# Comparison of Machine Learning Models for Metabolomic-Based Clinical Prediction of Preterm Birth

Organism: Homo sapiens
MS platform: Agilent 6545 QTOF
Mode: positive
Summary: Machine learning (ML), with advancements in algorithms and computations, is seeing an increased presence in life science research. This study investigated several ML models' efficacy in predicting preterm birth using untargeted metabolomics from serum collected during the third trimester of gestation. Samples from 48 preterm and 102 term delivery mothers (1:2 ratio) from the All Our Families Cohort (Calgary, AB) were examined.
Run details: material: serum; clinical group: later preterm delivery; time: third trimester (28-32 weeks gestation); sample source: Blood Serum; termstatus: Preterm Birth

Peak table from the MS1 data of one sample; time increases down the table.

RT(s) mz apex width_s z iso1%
104 174.052 8.5e2 7 - -
104 98.025 8.1e2 6 - -
104 141.958 5.3e3 105 - -
104 152.069 4.3e3 7 - -
104 204.123 2.5e3 6 - -
104 225.123 1.5e3 7 - -
104 247.105 1.2e3 6 - -
105 245.099 2.0e3 9 - -
105 96.044 8.2e2 5 - -
105 185.078 2.7e3 6 - -
105 200.128 1.4e3 6 - -
105 240.083 1.0e3 7 - -
105 184.058 7.7e2 12 - -
106 213.073 5.6e3 7 - -
106 168.063 4.5e3 7 - -
106 175.059 3.0e3 6 - -
106 162.036 2.2e3 6 - -
106 158.087 9.4e2 5 - -
106 170.078 7.2e2 9 - -
106 165.063 8.7e2 7 - -
107 237.034 2.0e3 5 - -
107 327.095 1.3e3 9 - -
107 72.937 2.4e3 78 - -
107 219.053 1.5e3 5 - -
107 107.541 1.0e3 5 - -
107 221.059 7.4e2 6 - -
107 337.016 7.3e2 5 - -
107 113.963 5.5e3 75 - -
107 133.051 3.6e3 5 - -
107 69.033 1.9e3 5 - -
107 87.028 9.0e2 7 - -
107 238.104 8.9e2 7 - -
107 320.025 8.9e2 7 - -
107 277.095 8.6e2 4 - -
107 343.033 8.0e2 4 - -
107 97.065 7.2e2 9 - -
108 193.997 2.4e3 24 - -
108 112.990 1.6e3 19 - -
108 233.059 8.7e2 4 - -
108 130.047 7.2e2 5 - -
108 401.075 7.0e2 4 - -
108 269.030 3.9e3 4 1 9
108 275.047 3.8e3 4 1 9
108 361.077 2.9e3 5 1 15
108 184.027 2.5e3 6 - -
108 109.023 2.0e3 6 - -
108 56.964 1.6e3 7 - -
108 253.066 1.4e3 5 - -
108 217.038 1.3e3 7 - -
108 115.075 1.3e3 7 - -
108 339.095 1.2e3 5 - -
108 143.001 1.1e3 6 - -
108 521.087 9.1e2 4 - -
108 351.095 9.1e2 5 - -
108 373.077 7.9e2 4 - -
108 288.074 7.2e2 5 - -
108 247.048 3.7e3 5 - -
108 395.058 3.6e3 4 1 12
108 166.017 2.9e3 6 - -
108 97.991 2.2e3 6 - -
108 293.053 1.9e3 4 - -
108 181.989 1.3e3 7 - -
108 281.053 1.1e3 6 - -
108 225.054 7.1e2 6 - -
109 210.988 1.0e3 7 - -
109 69.515 9.2e2 6 - -
109 303.035 1.2e3 10 - -
109 132.043 1.0e3 6 - -
109 241.026 7.0e2 6 - -
109 216.123 1.4e3 9 - -
110 190.045 1.7e3 9 - -
111 203.138 1.2e3 7 - -
111 89.059 1.0e3 7 - -
111 299.107 1.4e3 6 - -
111 189.050 1.3e3 7 - -
112 293.089 3.4e3 5 1 12
112 201.073 2.8e3 16 - -
112 252.038 1.4e3 6 - -
112 141.049 2.0e3 5 - -
112 170.073 8.3e2 2 - -
113 168.122 1.0e3 8 - -
113 103.086 1.2e3 6 - -
113 125.068 1.2e3 6 - -
114 297.090 1.1e3 6 - -
114 87.009 8.5e2 5 - -
114 255.083 1.2e3 10 - -
114 219.017 1.1e3 9 - -
114 107.523 8.6e2 6 - -
115 133.033 2.0e3 6 - -
115 284.112 1.8e3 13 - -
115 187.057 5.2e3 6 1 6
116 275.109 1.2e3 8 - -
116 217.097 9.8e2 20 - -
116 116.016 3.6e3 6 - -
116 259.078 1.9e3 13 - -
116 293.146 1.7e3 6 - -
116 137.998 9.5e2 5 - -
116 235.034 2.2e3 3 - -
116 210.073 1.7e3 7 - -
117 223.105 3.0e3 6 - -
117 196.094 8.0e2 6 - -
117 171.020 3.0e3 6 - -
118 202.107 7.7e2 4 - -
118 315.041 1.1e3 6 - -
119 231.017 1.5e3 7 - -
119 90.091 1.2e3 11 - -
119 171.056 8.4e2 3 - -
119 138.053 7.6e2 8 - -
119 277.058 2.0e3 8 - -
119 217.038 1.9e3 7 - -
119 185.012 1.0e3 8 - -
119 168.035 9.9e2 8 - -
119 113.523 3.3e3 7 - -
119 359.067 2.4e3 5 1 15
119 100.075 2.2e3 10 - -
119 167.001 2.2e3 7 - -
119 181.058 1.3e3 7 - -
119 139.535 8.1e2 8 - -
120 93.010 1.9e3 7 - -
120 242.010 8.9e2 6 - -
120 231.083 5.7e3 7 - -
120 166.039 2.9e3 5 - -
120 331.068 8.1e2 4 - -
121 162.058 2.7e3 6 - -
121 192.032 1.6e3 7 - -
121 204.123 3.5e3 7 - -
121 145.033 2.3e3 7 - -
121 223.082 1.3e3 7 - -
121 226.038 7.0e2 8 - -
121 182.079 1.3e3 10 - -
121 225.073 1.2e3 7 - -
122 212.089 5.3e3 7 - -
122 249.096 8.6e2 6 - -
122 273.093 7.6e2 24 - -
123 183.062 1.2e3 9 - -
123 195.063 1.1e3 7 - -
123 247.072 8.9e2 7 - -
123 184.094 1.2e3 12 - -
124 188.128 1.0e3 9 - -
124 239.076 1.9e3 8 - -
125 88.076 1.3e3 8 - -
126 246.133 1.8e3 11 - -
126 262.127 2.6e3 11 1 14
126 144.047 1.5e3 4 - -
128 158.026 1.3e3 5 - -
128 199.057 3.6e3 9 - -
128 122.096 1.3e3 12 - -
128 156.026 1.3e3 6 - -
128 182.985 1.2e3 100 - -
128 157.084 3.0e3 10 - -
129 166.047 8.6e2 14 - -
130 184.058 1.3e3 7 - -
130 156.063 2.0e3 6 - -
131 216.047 7.8e2 8 - -
131 215.088 1.6e3 14 - -
131 242.099 7.0e2 9 - -
131 191.079 1.0e3 10 - -
132 163.033 8.0e2 7 - -
132 168.063 1.7e3 10 - -
132 227.052 1.2e3 6 - -
132 248.112 1.7e3 10 1 18
133 231.083 4.9e3 8 - -
133 101.059 2.1e3 7 - -
134 277.065 2.0e3 5 - -
134 210.073 1.0e3 9 - -
134 136.028 1.2e3 6 - -
135 139.036 5.6e3 6 1 8
135 247.048 3.9e3 7 1 9
135 299.047 2.5e3 5 - -
135 98.518 1.9e3 8 - -
135 240.083 9.3e2 8 - -
135 271.048 7.7e2 5 - -
135 124.028 4.7e3 7 - -
135 212.000 1.0e3 7 - -
136 157.047 5.0e3 7 1 8
137 204.123 1.7e3 7 - -
137 113.059 1.1e3 7 - -
138 183.062 1.5e3 9 - -
138 193.045 1.4e3 6 - -
139 143.068 4.6e3 6 - -
140 247.128 8.9e2 7 - -
140 152.069 2.3e3 13 - -
141 214.076 7.6e2 9 - -
142 237.110 1.2e3 7 - -
142 203.088 2.0e3 14 - -
142 156.063 4.3e3 7 - -
143 149.020 1.7e3 8 - -
143 155.068 8.6e2 8 - -
143 68.993 4.5e3 129 - -
144 106.004 7.7e2 87 - -
146 245.099 4.7e3 12 - -
146 111.091 4.5e3 5 - -
147 102.091 7.5e2 7 - -
147 158.087 7.3e2 8 - -
147 136.075 9.5e2 7 - -
147 164.920 9.3e2 49 - -
147 188.127 8.5e2 9 - -
148 235.136 1.4e3 11 - -
148 61.007 1.2e3 31 - -
148 202.143 1.2e3 8 - -
148 163.034 5.1e3 6 - -
148 203.022 8.2e2 6 - -
149 141.052 1.0e3 5 - -
149 334.172 7.2e2 10 - -
149 209.092 4.0e3 8 - -
149 187.094 2.4e3 8 - -
150 223.082 1.2e3 9 - -
150 275.109 1.2e3 21 - -
150 215.052 2.2e3 12 - -
150 260.148 1.5e3 14 - -
150 216.123 1.4e3 7 - -
150 168.063 5.0e3 8 - -
152 172.096 9.2e2 11 - -
153 306.149 1.3e3 18 - -
153 77.038 2.9e3 7 - -
154 188.068 4.5e3 5 1 12
154 102.046 1.8e3 7 - -
154 131.048 5.3e3 7 1 11
154 210.049 2.6e3 7 - -
154 167.068 2.4e3 10 - -
154 243.083 2.3e3 12 - -
154 91.054 3.3e3 7 1 10
154 119.072 1.1e3 7 - -
154 250.038 9.0e2 6 - -
154 283.164 7.5e2 20 - -
155 107.049 4.7e3 7 1 10
155 149.059 4.4e3 7 - -
155 225.123 2.2e3 12 - -
155 118.065 1.2e3 7 - -
155 105.070 1.0e3 7 - -
155 328.138 2.3e3 17 - -
155 93.070 1.6e3 7 - -
155 282.119 9.4e2 4 - -
155 98.059 9.3e2 6 - -
156 189.043 2.5e3 6 - -
157 87.080 1.1e3 6 - -
157 310.127 1.0e3 19 - -
157 118.046 1.5e3 5 - -
158 187.057 1.5e3 9 - -
158 175.107 1.4e3 9 - -
158 92.536 1.3e3 6 - -
158 193.045 9.6e2 6 - -
158 199.057 2.5e3 10 - -
158 113.059 1.1e3 6 - -
160 203.052 5.2e3 7 1 7
160 228.090 1.2e3 24 - -
161 211.056 9.7e2 15 - -
161 158.117 3.0e3 6 - -
162 173.080 2.2e3 10 - -
162 215.124 8.6e2 6 - -
162 204.122 1.6e3 6 - -
162 183.099 7.9e2 4 - -
162 237.106 7.7e2 5 - -
163 90.091 1.4e3 8 - -
164 261.058 1.2e3 6 - -
164 114.091 8.5e2 9 - -
164 239.077 7.4e2 6 - -
164 125.986 4.5e3 179 - -
165 169.083 1.4e3 10 - -
165 180.102 8.3e2 6 - -
165 192.063 5.7e3 7 1 10
166 181.084 9.3e2 4 - -
166 186.073 1.6e3 6 - -
166 270.144 8.0e2 6 - -
166 296.109 8.4e2 8 - -
167 215.088 2.5e3 7 1 10
167 274.127 2.1e3 9 - -
167 187.094 1.4e3 5 - -
167 120.531 1.8e3 5 - -
168 139.075 2.0e3 6 - -
168 97.065 1.0e3 9 - -
168 100.017 9.1e2 7 - -
168 245.032 7.3e2 5 - -
168 125.059 2.4e3 4 - -
168 146.041 1.4e3 5 - -
168 139.006 1.3e3 5 - -
168 180.033 8.5e2 5 - -
169 165.052 8.8e2 8 - -
169 195.063 2.1e3 6 - -
170 307.161 8.6e2 6 - -
170 240.122 7.2e2 14 - -
170 207.023 9.0e2 5 - -
170 202.143 3.5e3 5 - -
170 239.088 1.5e3 6 - -
170 269.148 1.1e3 7 - -
171 185.041 4.9e3 6 - -
171 334.172 1.6e3 5 - -
171 155.118 7.8e2 5 - -
171 299.159 8.5e2 6 - -
171 216.123 5.0e3 4 1 12
172 320.157 2.0e3 5 - -
172 321.141 2.0e3 7 1 17
172 147.053 1.6e3 8 - -
172 284.111 7.6e2 5 - -
173 132.003 4.9e3 165 - -
173 182.079 1.1e3 8 - -
173 158.026 9.9e2 4 - -
173 171.062 5.8e3 4 1 7
173 245.099 4.8e3 6 1 9
173 201.073 1.3e3 6 - -
173 207.087 2.9e3 5 - -
173 197.078 1.9e3 5 - -
173 254.138 7.8e2 9 - -
174 167.068 3.3e3 4 - -
174 123.091 1.4e3 28 - -
174 130.064 8.5e2 7 - -
174 90.008 8.3e2 14 - -
174 211.094 4.9e3 5 - -
174 158.003 1.8e3 102 - -
174 228.084 9.3e2 4 - -
174 248.149 8.4e2 5 - -
175 200.071 2.0e3 4 - -
175 255.083 7.9e2 11 - -
176 122.964 1.6e3 128 - -
176 302.146 1.0e3 6 - -
176 186.956 8.3e2 89 - -
176 222.079 1.8e3 4 - -
176 259.074 1.2e3 4 - -
176 184.169 9.5e2 6 - -
177 172.133 7.7e2 5 - -
177 107.541 8.9e2 4 - -
178 279.074 5.8e3 4 1 9
178 219.054 2.8e3 4 - -
178 164.068 1.9e3 6 - -
178 233.076 9.0e2 5 - -
178 133.051 8.6e2 3 - -
178 87.028 1.1e3 5 - -
179 181.047 3.6e3 6 - -
179 223.094 7.0e2 8 - -
179 116.070 1.6e3 6 - -
179 220.114 8.5e2 5 - -
179 379.710 8.1e2 4 2 51
180 138.053 2.0e3 6 - -
180 242.100 8.5e2 7 - -
180 155.068 7.2e2 11 - -
180 212.127 1.2e3 10 - -
180 188.031 1.8e3 5 - -
181 228.120 1.4e3 4 - -
181 251.088 1.0e3 5 - -
181 138.091 9.0e2 7 - -
181 245.099 5.2e3 5 1 11
181 231.083 3.6e3 5 1 9
181 101.007 2.0e3 4 - -
181 247.012 1.1e3 4 - -
181 437.310 8.2e2 4 - -
182 147.030 2.3e3 16 - -
182 180.062 2.0e3 13 - -
182 214.143 1.0e3 4 - -
182 203.088 1.1e3 5 - -
182 111.043 8.5e2 4 - -
182 249.064 8.2e2 5 - -
182 178.122 7.3e2 22 - -
182 123.080 7.0e2 3 - -
182 84.960 2.7e3 176 - -
182 207.023 2.6e3 4 - -
182 121.520 2.2e3 5 - -
183 173.078 2.1e3 4 - -
183 143.070 7.2e2 8 - -
183 226.105 4.3e3 5 1 13
183 211.143 1.3e3 6 - -
183 218.138 1.2e3 4 - -
183 232.154 3.7e3 5 1 11
183 110.060 9.9e2 5 - -
183 248.148 1.2e3 4 - -
184 192.062 2.1e3 6 - -
184 257.149 1.8e3 5 - -
184 238.106 1.8e3 4 - -
184 257.099 2.2e3 6 - -
184 183.071 2.0e3 4 - -
185 140.068 4.5e3 9 1 7
185 170.117 2.6e3 4 - -
185 170.081 2.2e3 7 - -
185 95.085 8.9e2 4 - -
185 176.073 2.8e3 5 - -
185 268.115 2.2e3 5 - -
185 156.037 7.3e2 5 - -
185 215.088 2.5e3 5 - -
185 201.073 2.1e3 6 - -
185 130.526 1.9e3 4 - -
185 110.012 1.5e3 4 - -
185 279.130 1.4e3 5 - -
185 271.040 1.4e3 3 - -
185 225.109 1.1e3 7 - -
185 293.146 7.0e2 4 - -
186 229.069 2.9e3 6 - -
186 239.088 2.8e3 4 1 14
186 319.162 2.7e3 18 - -
186 151.039 1.8e3 4 - -
186 276.143 1.2e3 4 - -
186 279.169 1.1e3 5 - -
186 190.047 1.1e3 5 - -
186 169.096 2.7e3 3 - -
186 195.063 2.1e3 4 - -
186 61.007 1.3e3 50 - -
186 104.008 8.8e2 103 - -
186 144.101 9.1e2 4 - -
186 194.117 7.7e2 17 - -
187 163.033 8.0e2 8 - -
187 201.109 1.2e3 4 - -
188 251.055 1.0e3 3 - -
